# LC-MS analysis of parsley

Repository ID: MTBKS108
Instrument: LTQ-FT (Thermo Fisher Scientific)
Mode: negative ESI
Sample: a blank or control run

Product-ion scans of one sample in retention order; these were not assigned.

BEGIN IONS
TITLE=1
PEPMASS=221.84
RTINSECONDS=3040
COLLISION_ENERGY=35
203.92 999
221.95 117
177.89 99
133.07 46
177.00 46
END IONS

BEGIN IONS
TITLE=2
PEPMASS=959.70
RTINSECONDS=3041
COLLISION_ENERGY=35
950.66 999
905.75 862
942.84 480
928.66 464
957.66 230
END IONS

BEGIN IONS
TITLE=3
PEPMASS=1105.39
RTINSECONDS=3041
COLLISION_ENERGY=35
1086.05 999
1060.95 543
1045.21 325
1019.02 112
END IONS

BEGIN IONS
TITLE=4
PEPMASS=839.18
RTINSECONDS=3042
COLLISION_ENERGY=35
820.72 999
783.67 392
765.70 354
746.69 216
758.05 187
839.29 152
777.53 102
794.55 54
752.79 49
750.81 49
801.50 41
END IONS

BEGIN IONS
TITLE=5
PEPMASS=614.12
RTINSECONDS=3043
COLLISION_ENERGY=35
595.98 999
525.69 637
569.26 604
529.91 572
453.55 551
570.62 512
485.80 500
613.89 467
488.11 432
560.70 358
586.39 340
478.22 327
327.41 263
567.47 262
END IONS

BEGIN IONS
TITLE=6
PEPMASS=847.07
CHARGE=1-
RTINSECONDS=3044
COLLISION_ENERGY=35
794.33 999
823.22 885
771.82 464
801.22 406
789.25 279
328.51 219
805.87 133
434.19 65
END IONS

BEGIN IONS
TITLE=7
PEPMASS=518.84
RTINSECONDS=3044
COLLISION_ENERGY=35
501.68 999
482.08 718
500.98 609
445.10 589
473.31 515
358.32 462
483.30 369
472.61 369
500.16 354
217.11 332
497.29 300
445.99 276
490.44 272
516.90 272
END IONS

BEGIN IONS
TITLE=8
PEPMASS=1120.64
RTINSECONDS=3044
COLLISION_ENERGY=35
1084.14 999
842.83 454
END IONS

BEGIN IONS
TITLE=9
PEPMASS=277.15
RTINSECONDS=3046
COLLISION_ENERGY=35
259.16 999
215.24 193
199.06 148
241.16 88
230.90 76
END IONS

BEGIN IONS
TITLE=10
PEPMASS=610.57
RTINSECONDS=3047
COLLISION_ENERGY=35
593.11 999
610.87 731
602.21 465
592.26 406
564.15 288
570.00 268
384.02 261
565.98 240
573.80 180
525.60 172
567.57 172
477.97 156
542.84 138
564.98 126
END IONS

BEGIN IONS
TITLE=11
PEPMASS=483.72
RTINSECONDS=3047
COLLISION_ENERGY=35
437.21 999
448.22 456
438.11 431
475.18 339
439.60 316
466.28 269
419.68 261
415.81 165
334.07 157
396.28 133
359.53 128
331.25 120
447.44 106
465.15 95
END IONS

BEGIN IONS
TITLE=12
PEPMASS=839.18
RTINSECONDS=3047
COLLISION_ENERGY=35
738.31 999
793.06 748
815.87 555
812.10 324
718.85 250
821.18 175
794.69 151
830.47 108
785.85 92
721.71 56
695.45 52
780.87 49
END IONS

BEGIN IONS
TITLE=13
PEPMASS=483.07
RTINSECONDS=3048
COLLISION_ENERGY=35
436.79 999
444.27 659
445.14 342
437.75 299
447.22 238
426.01 234
464.79 234
386.56 227
451.02 207
439.18 188
365.18 145
411.22 134
465.63 133
424.70 123
END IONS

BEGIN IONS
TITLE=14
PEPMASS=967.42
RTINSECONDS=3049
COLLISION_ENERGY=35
948.93 999
883.67 736
927.24 502
286.37 473
967.33 341
720.86 185
END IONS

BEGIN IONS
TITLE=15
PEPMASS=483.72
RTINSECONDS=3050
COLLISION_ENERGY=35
437.29 999
465.15 924
448.04 777
438.14 604
371.06 517
460.42 483
309.19 364
372.03 363
323.80 297
387.16 294
388.36 294
447.14 245
439.79 243
418.29 233
END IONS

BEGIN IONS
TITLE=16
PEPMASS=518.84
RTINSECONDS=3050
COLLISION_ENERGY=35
482.29 999
501.13 576
518.71 445
473.35 423
446.05 407
323.24 259
495.54 249
403.36 238
474.57 190
438.46 188
337.21 183
502.09 177
480.30 173
472.64 133
END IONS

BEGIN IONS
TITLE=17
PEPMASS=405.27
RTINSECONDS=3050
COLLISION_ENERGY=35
359.25 999
369.37 260
387.18 171
370.27 156
341.50 115
363.29 66
397.39 43
308.93 41
END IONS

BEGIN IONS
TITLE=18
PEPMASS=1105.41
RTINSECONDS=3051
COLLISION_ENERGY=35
1086.52 999
1059.01 836
794.13 206
644.20 149
1078.06 149
744.27 144
END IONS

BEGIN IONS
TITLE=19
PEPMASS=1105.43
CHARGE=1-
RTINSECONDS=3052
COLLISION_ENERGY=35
1086.29 999
844.11 267
END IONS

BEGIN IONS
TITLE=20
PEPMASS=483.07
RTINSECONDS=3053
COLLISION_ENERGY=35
436.59 999
464.97 773
465.72 325
403.23 246
446.28 228
463.41 225
482.79 214
386.84 171
345.85 169
439.17 169
447.17 161
415.18 145
468.74 141
419.12 85
END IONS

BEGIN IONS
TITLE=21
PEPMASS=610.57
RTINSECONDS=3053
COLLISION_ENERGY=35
563.98 999
592.72 376
551.81 319
558.80 270
586.60 254
547.14 235
357.75 232
583.51 195
565.04 151
380.03 119
542.67 111
593.56 110
549.20 104
555.19 84
END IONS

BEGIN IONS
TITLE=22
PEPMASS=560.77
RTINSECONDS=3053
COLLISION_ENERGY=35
516.39 999
543.01 882
514.24 704
514.93 582
529.81 560
542.36 524
515.55 499
415.21 441
402.08 358
465.36 267
517.66 205
238.16 204
492.29 200
499.88 184
END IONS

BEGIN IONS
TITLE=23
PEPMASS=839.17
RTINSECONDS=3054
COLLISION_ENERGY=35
811.68 999
484.52 480
774.64 461
830.42 345
754.47 326
820.90 311
786.65 252
807.74 199
647.33 175
776.48 112
END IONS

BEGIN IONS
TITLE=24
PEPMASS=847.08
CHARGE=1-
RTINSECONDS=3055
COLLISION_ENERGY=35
800.65 999
828.86 971
754.77 910
826.90 635
783.00 366
806.62 212
END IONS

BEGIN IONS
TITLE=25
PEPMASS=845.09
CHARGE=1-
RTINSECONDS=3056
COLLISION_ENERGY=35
823.24 999
816.94 789
825.63 572
835.55 564
780.66 460
593.08 407
755.42 275
799.61 244
802.93 200
695.58 125
827.54 112
793.99 100
756.04 93
END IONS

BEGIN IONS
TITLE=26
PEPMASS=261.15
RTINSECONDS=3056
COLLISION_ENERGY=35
243.14 999
END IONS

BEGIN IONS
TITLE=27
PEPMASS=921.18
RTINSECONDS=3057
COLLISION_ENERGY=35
880.06 999
806.80 296
802.78 50
END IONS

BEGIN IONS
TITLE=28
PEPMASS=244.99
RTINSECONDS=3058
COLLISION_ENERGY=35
180.99 999
227.06 47
END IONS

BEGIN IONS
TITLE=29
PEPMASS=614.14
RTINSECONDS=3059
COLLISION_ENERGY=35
591.74 999
570.66 650
546.12 509
550.22 487
456.96 436
595.78 344
543.55 295
480.69 255
516.12 215
567.99 197
567.38 169
524.05 155
599.56 136
605.85 102
END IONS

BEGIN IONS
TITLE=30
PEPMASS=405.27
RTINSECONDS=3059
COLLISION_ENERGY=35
359.31 999
387.46 245
341.32 182
361.18 86
370.18 66
345.33 55
306.85 54
369.51 51
335.03 42
END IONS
